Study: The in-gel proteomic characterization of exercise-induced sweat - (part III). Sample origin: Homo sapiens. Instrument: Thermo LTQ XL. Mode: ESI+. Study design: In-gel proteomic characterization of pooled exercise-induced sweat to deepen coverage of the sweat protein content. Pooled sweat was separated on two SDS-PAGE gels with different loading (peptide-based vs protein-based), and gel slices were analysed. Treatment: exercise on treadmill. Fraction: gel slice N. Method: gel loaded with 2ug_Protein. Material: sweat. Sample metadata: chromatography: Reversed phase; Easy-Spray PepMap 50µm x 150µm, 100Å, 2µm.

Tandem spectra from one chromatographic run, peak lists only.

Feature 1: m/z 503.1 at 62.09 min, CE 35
tall [>40%]: 281.1. medium [10-40%]: 415.1, 484.9. short [<10%]: 221.2, 265.1, 298.8, 341.0, 443.7, 457.2, 461.6, 466.9, 485.7, 502.9.

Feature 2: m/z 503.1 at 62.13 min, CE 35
tall [>40%]: 281.1. medium [10-40%]: 415.1, 484.9. short [<10%]: 221.2, 265.1, 298.6, 341.1, 443.9, 457.0, 466.3, 466.9, 484.3, 503.0.

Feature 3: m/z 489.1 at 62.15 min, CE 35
tall [>40%]: 401.2. medium [10-40%]: 470.8. short [<10%]: 417.4, 418.6, 430.0, 443.1, 447.8, 453.0, 471.8, 488.9.

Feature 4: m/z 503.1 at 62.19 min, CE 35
tall [>40%]: 281.1. medium [10-40%]: 341.0, 415.0, 484.9. short [<10%]: 221.2, 264.9, 298.7, 456.8, 466.9, 483.1, 484.2.

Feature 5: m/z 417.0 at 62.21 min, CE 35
tall [>40%]: 400.9. medium [10-40%]: 330.0, 403.1. short [<10%]: 327.9, 329.0, 331.0, 344.8, 347.0, 347.9, 350.9, 358.2, 360.1, 372.9, 374.9, 377.8, 382.9, 399.0, 401.8.

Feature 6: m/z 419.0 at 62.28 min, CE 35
tall [>40%]: 401.0. medium [10-40%]: 328.9, 330.0, 331.0, 400.3, 403.1. short [<10%]: 282.9, 327.9, 345.1, 347.4, 348.4, 360.1, 372.9, 374.8, 377.2, 377.9, 383.1, 398.9, 401.8, 418.9.

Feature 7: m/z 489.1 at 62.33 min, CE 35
tall [>40%]: 401.1. medium [10-40%]: 471.0. short [<10%]: 418.0, 418.6, 442.9, 447.7, 452.8, 470.3.

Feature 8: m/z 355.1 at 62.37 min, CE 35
tall [>40%]: 267.0. medium [10-40%]: 284.9. short [<10%]: 336.9, 339.1.

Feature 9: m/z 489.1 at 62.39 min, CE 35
tall [>40%]: 401.2. medium [10-40%]: 452.9, 470.8. short [<10%]: 358.0, 362.9, 400.5, 418.4, 443.0, 447.4, 451.1, 471.8.

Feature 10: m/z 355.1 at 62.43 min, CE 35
tall [>40%]: 267.0. medium [10-40%]: 284.9. short [<10%]: 336.9, 339.0.

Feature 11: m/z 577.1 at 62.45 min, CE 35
tall [>40%]: 221.1, 355.1, 540.9, 558.7. medium [10-40%]: 267.1, 281.0, 401.2, 415.0, 488.9, 530.7, 535.6, 538.8, 556.5, 557.8, 559.7, 576.8. short [<10%]: 264.9, 295.2, 341.1, 344.5, 478.3, 485.0, 497.6, 499.8, 503.2, 514.0, 518.2, 550.5.

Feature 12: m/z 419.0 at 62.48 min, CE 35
tall [>40%]: 400.9. medium [10-40%]: 330.1, 382.8, 403.1. short [<10%]: 328.1, 328.9, 331.0, 345.2, 346.8, 372.8, 374.6, 378.0, 380.8, 399.0, 402.0, 418.8.

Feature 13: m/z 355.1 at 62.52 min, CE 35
tall [>40%]: 267.0. medium [10-40%]: 284.9. short [<10%]: 336.8, 339.1.

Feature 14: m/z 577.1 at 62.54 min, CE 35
tall [>40%]: 221.2, 281.1, 355.1, 415.0, 489.1, 558.8. medium [10-40%]: 267.1, 298.8, 471.0, 513.1, 530.9, 538.5, 539.9, 540.9, 541.8, 559.7, 561.4. short [<10%]: 249.0, 401.2, 429.6, 462.3, 514.1, 518.8, 522.9, 532.0, 534.1, 547.4, 549.8.

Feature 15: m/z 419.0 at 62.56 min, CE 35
tall [>40%]: 400.9. medium [10-40%]: 329.0, 330.0, 382.7, 403.0, 418.6. short [<10%]: 304.8, 328.0, 331.2, 347.7, 349.1, 354.9, 356.2, 372.8, 375.3, 377.7, 380.9, 387.1, 393.3, 399.7, 401.9.

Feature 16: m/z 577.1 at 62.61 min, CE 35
tall [>40%]: 221.1, 281.2, 355.1, 415.1, 489.1, 558.8. medium [10-40%]: 267.0, 517.6, 530.8, 531.9, 540.8, 559.7. short [<10%]: 284.8, 401.2, 441.0, 451.2, 471.9, 513.7, 519.6, 522.4, 533.6, 536.0, 539.1, 541.9, 556.6, 557.4, 561.2, 567.7.

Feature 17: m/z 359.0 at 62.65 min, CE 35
tall [>40%]: 341.0. medium [10-40%]: 268.3, 269.1, 270.0, 341.9. short [<10%]: 271.1, 273.1, 287.1, 288.0, 317.9, 327.1, 331.0, 342.9, 359.1.

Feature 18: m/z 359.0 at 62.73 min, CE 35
tall [>40%]: 341.0. medium [10-40%]: 269.1, 270.0, 271.0. short [<10%]: 268.0, 287.1, 288.1, 318.0, 326.9, 330.6, 342.0, 343.0, 358.9.

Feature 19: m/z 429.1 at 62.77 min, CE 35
tall [>40%]: 341.0. medium [10-40%]: 358.5. short [<10%]: 319.0, 410.9.

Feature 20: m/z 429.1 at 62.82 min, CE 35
tall [>40%]: 341.1. medium [10-40%]: 358.7. short [<10%]: 319.0, 357.5, 410.9.

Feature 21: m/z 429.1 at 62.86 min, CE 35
tall [>40%]: 341.1. short [<10%]: 318.8, 358.1, 358.8, 411.0.

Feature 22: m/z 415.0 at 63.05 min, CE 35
tall [>40%]: 327.0. medium [10-40%]: 344.8, 396.9. short [<10%]: 369.0, 379.0, 399.0, 414.8.

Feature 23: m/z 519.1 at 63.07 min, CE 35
tall [>40%]: 281.0, 500.8. medium [10-40%]: 482.9, 501.9, 503.1. short [<10%]: 383.3, 405.0, 415.3, 424.9, 438.8, 443.2, 444.9, 456.0, 460.1, 472.5, 473.2, 473.9, 474.9, 477.6, 486.8, 490.7, 498.9, 509.8, 519.0.

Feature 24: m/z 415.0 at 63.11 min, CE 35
tall [>40%]: 327.0. medium [10-40%]: 396.8. short [<10%]: 344.7, 378.9, 397.8, 399.1.

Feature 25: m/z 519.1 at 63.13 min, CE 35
tall [>40%]: 281.1, 500.8. medium [10-40%]: 472.8, 481.0, 482.8, 501.6, 502.5, 503.2. short [<10%]: 298.9, 340.9, 415.2, 430.1, 431.8, 438.3, 446.1, 455.3, 456.2, 459.8, 469.1, 473.7, 474.7, 477.7, 478.7, 486.9, 491.3, 493.9, 499.8, 516.8.

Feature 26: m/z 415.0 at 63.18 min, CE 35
tall [>40%]: 327.0. medium [10-40%]: 344.8, 396.8. short [<10%]: 399.1, 414.7.

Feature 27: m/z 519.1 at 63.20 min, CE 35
tall [>40%]: 281.2, 500.8, 503.0. medium [10-40%]: 459.8, 474.9, 482.9, 501.9. short [<10%]: 207.0, 221.1, 297.1, 298.2, 298.9, 350.0, 402.9, 408.4, 415.1, 426.1, 445.0, 446.7, 455.2, 459.1, 472.9, 478.9, 483.6, 487.0, 490.9, 517.2, 519.0.

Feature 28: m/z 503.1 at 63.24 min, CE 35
tall [>40%]: 281.1. medium [10-40%]: 341.2, 415.1, 484.9. short [<10%]: 221.1, 265.0, 298.2, 298.9, 327.2, 456.8, 466.9, 482.8, 484.2, 485.8.

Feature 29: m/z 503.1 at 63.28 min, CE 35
tall [>40%]: 281.0. medium [10-40%]: 341.0, 415.1, 484.8. short [<10%]: 221.2, 265.2, 298.3, 299.0, 358.5, 456.9, 466.8, 482.7, 485.8, 502.8.

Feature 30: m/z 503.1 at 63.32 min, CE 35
tall [>40%]: 281.0. medium [10-40%]: 341.1, 415.1, 484.9. short [<10%]: 221.2, 265.1, 297.7, 298.8, 466.9, 484.2, 485.8, 502.8.

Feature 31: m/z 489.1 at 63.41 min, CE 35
tall [>40%]: 401.1. medium [10-40%]: 470.8. short [<10%]: 417.1, 418.3, 442.9, 444.9, 447.0, 468.9, 471.9.

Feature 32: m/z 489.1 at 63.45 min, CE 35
tall [>40%]: 401.1. medium [10-40%]: 470.8. short [<10%]: 395.0, 418.0, 418.7, 443.0, 452.8, 471.9, 488.8.

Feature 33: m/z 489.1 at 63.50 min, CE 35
tall [>40%]: 401.1. medium [10-40%]: 470.9. short [<10%]: 375.1, 418.4, 442.9, 445.0, 453.0, 468.6, 470.1, 471.9, 488.8.

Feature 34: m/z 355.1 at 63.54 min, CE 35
tall [>40%]: 267.0. medium [10-40%]: 285.0. short [<10%]: 336.9, 339.2.

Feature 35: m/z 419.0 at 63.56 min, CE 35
tall [>40%]: 400.9. medium [10-40%]: 329.0, 330.0, 403.1. short [<10%]: 283.0, 324.9, 327.8, 331.2, 347.4, 361.0, 372.3, 373.1, 382.9, 390.7, 399.0, 401.9, 419.0.

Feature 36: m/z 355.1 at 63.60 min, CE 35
tall [>40%]: 267.0. medium [10-40%]: 284.9. short [<10%]: 336.9, 339.1.

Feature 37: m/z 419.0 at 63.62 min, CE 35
tall [>40%]: 400.9. medium [10-40%]: 330.0, 403.2. short [<10%]: 324.8, 327.9, 328.9, 331.2, 345.0, 347.0, 348.8, 373.1, 382.4, 383.1, 390.8, 399.0, 401.8.

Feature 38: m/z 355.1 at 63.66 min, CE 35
tall [>40%]: 267.0. medium [10-40%]: 284.9. short [<10%]: 336.9, 339.1.

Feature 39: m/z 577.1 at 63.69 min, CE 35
tall [>40%]: 221.1, 281.1, 355.2, 415.0, 530.8, 558.4, 559.0. medium [10-40%]: 267.0, 462.9, 483.0, 488.9, 533.1, 540.9, 560.0, 576.8. short [<10%]: 206.7, 209.1, 238.9, 298.8, 401.3, 481.1, 500.8, 522.9, 529.5, 538.5, 544.8, 548.4, 556.8.

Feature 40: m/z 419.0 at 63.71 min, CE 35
tall [>40%]: 400.9. medium [10-40%]: 330.1, 403.2. short [<10%]: 328.1, 329.0, 331.2, 345.1, 346.6, 348.1, 372.9, 380.9, 383.0, 391.1, 398.9, 402.6, 418.9.

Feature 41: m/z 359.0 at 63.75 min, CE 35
tall [>40%]: 341.0. medium [10-40%]: 269.1, 270.1. short [<10%]: 267.0, 268.0, 271.0, 288.0, 314.8, 323.0, 327.0, 342.0, 342.9, 358.8.

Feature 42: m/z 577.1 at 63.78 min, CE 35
tall [>40%]: 221.1, 489.0, 558.9. medium [10-40%]: 267.0, 281.1, 298.3, 355.1, 415.0, 484.3, 531.0, 541.1, 559.9. short [<10%]: 207.2, 264.9, 354.4, 401.2, 462.9, 483.2, 512.7, 513.9, 520.8, 526.9, 534.0, 539.0, 557.0, 558.1, 567.5, 577.5.

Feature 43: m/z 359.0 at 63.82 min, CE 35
tall [>40%]: 341.0. medium [10-40%]: 269.0, 270.0, 327.1. short [<10%]: 268.0, 271.1, 287.2, 288.1, 314.9, 331.0, 341.9, 343.0.

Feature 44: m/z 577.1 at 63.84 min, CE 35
tall [>40%]: 221.1, 281.2, 355.0, 415.3, 559.0. medium [10-40%]: 267.1, 401.2, 484.9, 530.8, 541.1. short [<10%]: 249.0, 265.2, 409.1, 462.6, 483.0, 489.3, 505.0, 514.9, 517.8, 519.2, 531.7, 540.2, 543.9, 544.8, 549.3, 556.8, 558.2, 576.9.

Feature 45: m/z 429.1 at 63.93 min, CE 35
tall [>40%]: 341.0. short [<10%]: 318.9, 358.1, 358.9, 410.9.

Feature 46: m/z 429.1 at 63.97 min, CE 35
tall [>40%]: 341.1. short [<10%]: 319.0, 358.3, 358.9, 410.8.

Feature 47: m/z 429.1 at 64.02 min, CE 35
tall [>40%]: 341.1. medium [10-40%]: 358.7. short [<10%]: 318.9, 410.8.
